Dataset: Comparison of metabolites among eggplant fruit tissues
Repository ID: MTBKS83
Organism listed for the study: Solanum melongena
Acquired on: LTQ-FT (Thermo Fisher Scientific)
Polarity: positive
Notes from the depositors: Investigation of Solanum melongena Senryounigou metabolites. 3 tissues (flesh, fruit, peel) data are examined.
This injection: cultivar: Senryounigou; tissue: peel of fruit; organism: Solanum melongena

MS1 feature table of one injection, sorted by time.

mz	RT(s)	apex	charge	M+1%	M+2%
810.349	3203	3.6e2	-	-	-
1101.836	3206	8.1e2	-	-	-
379.031	3206	5.2e2	-	-	-
871.527	3206	4.6e2	-	-	-
1125.710	3209	1.9e3	1	27	-
256.263	3209	1.4e3	-	-	-
540.612	3209	1.1e3	-	-	-
773.519	3209	7.2e2	-	-	-
610.268	3209	4.4e2	-	-	-
376.014	3209	3.7e2	-	-	-
1083.688	3212	7.0e2	-	-	-
1140.789	3212	6.7e2	-	-	-
561.842	3217	8.0e2	-	-	-
1123.866	3217	7.9e2	-	-	-
609.317	3217	4.2e2	-	-	-
378.016	3220	1.3e3	-	-	-
1118.552	3220	6.1e2	-	-	-
1119.654	3220	6.1e2	-	-	-
378.054	3220	5.5e2	-	-	-
380.027	3220	4.8e2	-	-	-
561.790	3220	4.5e2	-	-	-
626.279	3220	3.8e2	-	-	-
1126.685	3223	1.6e3	-	-	-
1141.618	3223	8.8e2	-	-	-
897.682	3226	6.8e2	-	-	-
569.806	3229	7.7e2	-	-	-
871.602	3229	4.9e2	-	-	-
391.277	3229	4.1e2	-	-	-
898.631	3232	3.5e3	-	-	-
1038.484	3232	1.6e3	-	-	-
378.046	3232	8.9e2	-	-	-
897.576	3232	6.0e2	-	-	-
1124.477	3232	5.6e2	-	-	-
1101.831	3232	5.3e2	-	-	-
1123.759	3235	3.0e3	1	63	-
1123.556	3235	2.5e3	-	-	-
376.019	3235	1.1e3	-	-	-
898.666	3235	5.1e2	-	-	-
610.260	3235	5.0e2	-	-	-
380.012	3235	2.9e2	-	-	-
